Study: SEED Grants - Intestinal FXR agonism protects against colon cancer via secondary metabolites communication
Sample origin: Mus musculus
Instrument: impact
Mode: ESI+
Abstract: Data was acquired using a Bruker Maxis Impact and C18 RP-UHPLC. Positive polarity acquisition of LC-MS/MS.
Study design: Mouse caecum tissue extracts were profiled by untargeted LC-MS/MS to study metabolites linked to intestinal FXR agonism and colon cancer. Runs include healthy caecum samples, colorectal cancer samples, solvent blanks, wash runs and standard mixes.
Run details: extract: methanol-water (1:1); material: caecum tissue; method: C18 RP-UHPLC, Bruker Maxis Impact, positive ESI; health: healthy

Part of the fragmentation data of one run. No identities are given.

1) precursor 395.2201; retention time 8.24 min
[313.1659, 19.5]; [203.0236, 32.6]; [199.0287, 24.5]; [191.0001, 27.5]; [189.0033, 100.0]; [177.0055, 30.4]; [176.9850, 45.0]; [174.9895, 95.8]; [173.0140, 29.8]; [170.9946, 42.1]; [167.0353, 27.2]; [157.0169, 20.7]; [148.9607, 25.4]; [116.9715, 35.0]

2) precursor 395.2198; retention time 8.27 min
[203.0162, 13.2]; [199.0257, 15.2]; [199.0003, 19.1]; [190.9996, 25.3]; [189.0048, 43.0]; [176.9848, 35.0]; [174.9907, 100.0]; [173.0130, 15.4]; [170.9955, 35.1]; [156.9810, 12.7]; [145.0151, 12.6]; [134.9944, 20.7]; [132.1046, 19.3]; [116.9830, 29.6]

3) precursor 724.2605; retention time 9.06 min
[687.2259, 3.5]; [686.2365, 18.4]; [685.2322, 45.1]; [684.2349, 37.6]; [683.2318, 100.0]; [669.1956, 6.2]; [668.2092, 3.7]; [667.2069, 4.0]; [627.1768, 4.7]; [417.1106, 2.6]

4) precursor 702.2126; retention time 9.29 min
[429.0865, 20.3]; [373.0763, 13.2]; [371.0996, 27.8]; [360.0278, 15.3]; [359.0269, 56.2]; [357.0662, 24.3]; [356.0702, 21.7]; [355.0696, 100.0]; [341.0199, 14.1]; [299.0621, 63.4]; [285.0097, 30.6]; [225.0436, 29.5]; [223.0631, 48.9]; [167.0551, 13.4]

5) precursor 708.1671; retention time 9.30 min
[708.1720, 100.0]; [431.0992, 8.0]; [374.1097, 6.3]; [362.0301, 8.3]; [361.0289, 17.1]; [360.0256, 7.3]; [358.0617, 8.8]; [357.0720, 14.8]; [301.0600, 9.0]; [285.0092, 5.8]; [284.8196, 5.8]; [223.0643, 11.2]; [184.0722, 8.7]; [168.0611, 6.8]

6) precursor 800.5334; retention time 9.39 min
[800.5332, 100.0]; [765.5052, 8.2]; [649.4057, 6.1]; [591.3726, 6.8]; [564.3763, 5.8]; [563.3693, 6.3]; [505.3279, 6.8]; [447.2903, 8.1]; [341.1875, 10.8]; [331.2119, 7.5]; [208.0634, 5.9]; [184.0732, 10.5]; [175.1325, 10.2]; [118.1058, 5.7]

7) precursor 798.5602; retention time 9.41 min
[621.5807, 33.9]; [621.4193, 32.3]; [534.4064, 31.4]; [505.3340, 52.2]; [478.0541, 37.9]; [475.2854, 38.8]; [400.2740, 30.4]; [389.2502, 100.0]; [387.0491, 31.4]; [359.7823, 37.0]; [225.0387, 33.9]; [184.8909, 29.8]; [157.1238, 38.8]; [157.1038, 30.1]

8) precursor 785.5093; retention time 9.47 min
[785.5161, 100.0]; [763.0092, 8.7]; [708.4869, 7.3]; [707.4417, 12.1]; [534.3469, 8.7]; [533.3297, 13.0]; [475.2883, 18.4]; [418.2507, 8.9]; [417.2482, 7.1]; [285.8147, 7.0]; [284.8168, 18.1]; [190.8965, 9.0]; [184.0795, 15.3]; [183.8713, 6.7]

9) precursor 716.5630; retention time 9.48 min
[698.5558, 11.3]; [536.5084, 9.4]; [520.5096, 5.4]; [519.5032, 8.2]; [518.4940, 20.9]; [507.4952, 5.0]; [506.4890, 4.4]; [284.8087, 6.7]; [283.2806, 5.5]; [282.2820, 11.0]; [265.2703, 22.2]; [264.2682, 100.0]; [252.2645, 14.3]; [135.1158, 4.3]

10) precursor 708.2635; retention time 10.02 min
[685.2453, 5.8]; [671.2103, 5.6]; [670.2297, 9.3]; [669.2348, 62.5]; [668.2439, 33.7]; [667.2382, 100.0]; [653.1992, 13.8]; [651.2079, 14.5]; [612.1835, 6.6]; [433.1273, 3.9]; [417.1349, 5.7]; [415.1113, 5.5]; [333.0670, 7.2]; [315.0500, 3.8]

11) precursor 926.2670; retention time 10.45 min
[445.1275, 19.2]; [431.0856, 18.0]; [429.0897, 39.7]; [373.0779, 16.3]; [371.0986, 41.0]; [360.0285, 26.1]; [359.0263, 44.5]; [356.0648, 33.5]; [355.0699, 100.0]; [300.0631, 20.8]; [299.0613, 50.4]; [285.0093, 18.3]; [281.0482, 15.9]; [223.0622, 17.2]

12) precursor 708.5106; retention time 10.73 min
[665.4570, 6.3]; [664.4547, 31.5]; [663.4543, 54.8]; [609.3964, 5.8]; [608.3937, 30.2]; [607.3906, 70.3]; [553.3298, 8.2]; [552.3312, 39.7]; [551.3271, 100.0]; [496.2692, 24.0]; [495.2635, 99.3]; [440.2059, 8.3]; [439.2008, 21.3]; [383.1381, 5.0]
